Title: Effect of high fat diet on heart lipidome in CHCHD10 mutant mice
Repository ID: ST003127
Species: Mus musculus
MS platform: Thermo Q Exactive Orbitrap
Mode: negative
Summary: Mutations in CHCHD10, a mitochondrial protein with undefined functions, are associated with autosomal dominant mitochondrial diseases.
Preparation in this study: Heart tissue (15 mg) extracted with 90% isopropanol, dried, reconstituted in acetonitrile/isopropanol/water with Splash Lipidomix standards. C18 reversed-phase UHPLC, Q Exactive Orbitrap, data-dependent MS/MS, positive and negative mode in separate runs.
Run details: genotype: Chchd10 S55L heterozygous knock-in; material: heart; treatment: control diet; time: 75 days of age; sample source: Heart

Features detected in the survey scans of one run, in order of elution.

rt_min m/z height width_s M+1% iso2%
21.80 931.6784 6.5e4 7 - -
21.80 982.6741 5.0e4 11 78 -
21.82 872.6850 6.8e4 11 - -
21.82 894.6229 5.1e4 30 - -
21.84 710.6323 4.2e5 10 45 12
21.84 727.6222 4.0e5 10 47 12
21.84 826.6354 2.4e5 8 46 -
21.84 700.6030 1.6e5 8 - -
21.84 1057.7498 1.2e5 11 74 -
21.88 640.5901 5.2e5 8 45 9
21.88 657.5812 3.8e5 8 45 10
21.88 631.5666 7.1e4 5 - -
21.88 868.6073 6.0e4 10 65 -
21.88 765.6261 4.9e4 12 44 -
21.90 800.6193 5.3e5 10 48 13
21.90 701.6061 2.3e5 13 48 -
21.90 774.6028 1.2e5 10 52 -
21.90 885.5970 4.9e4 10 63 -
21.92 850.6344 4.3e5 10 52 14
21.92 721.6117 2.4e5 8 50 -
21.92 771.6403 1.2e5 10 57 -
21.92 674.5874 7.9e4 11 54 46
21.92 694.5923 7.9e4 10 - -
21.94 704.6212 3.3e5 8 49 15
21.94 720.5770 3.1e5 8 43 15
21.94 684.6163 2.5e5 12 50 14
21.94 606.5822 2.0e5 8 40 -
21.94 766.5695 1.0e5 8 63 -
21.94 731.4490 8.8e4 8 58 75
21.94 984.7420 8.4e4 15 69 28
21.94 751.5076 4.9e4 8 - -
21.96 902.6873 1.1e5 11 57 -
21.96 1215.7810 7.2e4 18 73 -
21.96 767.4269 6.9e4 8 - -
21.96 793.6693 5.2e4 8 53 -
21.98 1193.7991 3.0e5 20 70 33
21.98 879.7015 6.4e4 11 37 -
22.00 746.5933 4.6e5 8 46 11
22.00 846.6585 4.4e5 8 52 43
22.00 862.7107 3.3e5 9 32 -
22.00 792.5845 1.5e5 8 67 -
22.00 757.4646 9.7e4 13 72 74
22.00 793.4412 7.7e4 13 - -
22.00 795.4382 7.3e4 12 41 -
22.00 819.6858 6.8e4 12 57 -
22.00 777.5232 6.3e4 9 33 -
22.00 810.6833 6.2e4 5 50 -
22.00 992.6653 5.4e4 7 60 -
22.02 924.6766 2.7e5 8 56 21
22.02 632.5965 2.6e5 9 39 8
22.02 1219.8139 7.3e4 13 65 -
22.04 705.5772 2.6e5 6 45 -
22.04 751.5682 1.6e5 7 43 -
22.04 941.7004 1.4e5 11 63 -
22.04 717.7143 6.0e4 11 58 -
22.04 1120.7421 5.6e4 11 63 -
22.06 1035.7651 6.1e5 15 66 24
22.06 983.7333 7.5e4 15 - -
22.06 1103.7513 6.5e4 13 61 -
22.06 958.6878 6.0e4 11 51 -
22.06 1167.7831 5.6e4 11 69 -
22.08 1149.7976 1.1e5 13 81 -
22.08 1059.7640 6.7e4 33 - -
22.09 492.1097 1.2e5 27 - -
22.09 494.1064 1.1e5 28 36 35
22.09 1077.7360 8.6e4 11 65 -
22.09 754.6575 8.1e4 14 - -
22.11 1123.7811 2.5e5 8 69 -
22.11 848.6765 1.6e5 8 - -
22.11 1094.7268 9.6e4 9 64 -
22.11 744.6279 4.9e4 12 - -
22.13 655.5623 2.1e5 7 - -
22.13 1028.7701 1.7e5 8 77 -
22.13 326.1879 1.7e5 84 - -
22.13 632.8876 1.6e5 15 - -
22.13 797.3839 1.4e5 5 - -
22.13 410.1623 9.1e4 37 - -
22.13 379.1565 8.0e4 39 - -
22.13 782.3900 7.4e4 5 - -
22.13 741.6377 5.7e4 5 - -
22.13 1060.7696 5.1e4 15 - -
22.13 784.3864 5.0e4 5 - -
22.15 602.8924 1.7e5 16 50 40
22.15 1054.7861 1.4e5 7 62 28
22.15 396.1465 1.0e5 38 - -
22.15 600.8965 9.5e4 11 - -
22.15 810.6387 7.3e4 25 49 -
22.15 852.6479 5.6e4 11 70 -
22.17 771.4803 3.8e5 8 52 65
22.17 634.8823 3.5e5 18 50 32
22.17 633.8864 2.0e5 16 - -
22.17 986.8211 1.4e5 7 68 -
22.17 1330.2121 1.2e5 8 74 68
22.17 744.5900 8.6e4 8 - -
22.17 254.0648 7.4e4 90 - -
22.17 235.9261 6.5e4 125 - -
22.17 822.4951 6.1e4 6 80 -
22.17 940.8005 6.0e4 5 - -
22.17 1099.7793 5.8e4 13 83 -
22.19 760.6079 4.9e5 14 50 14
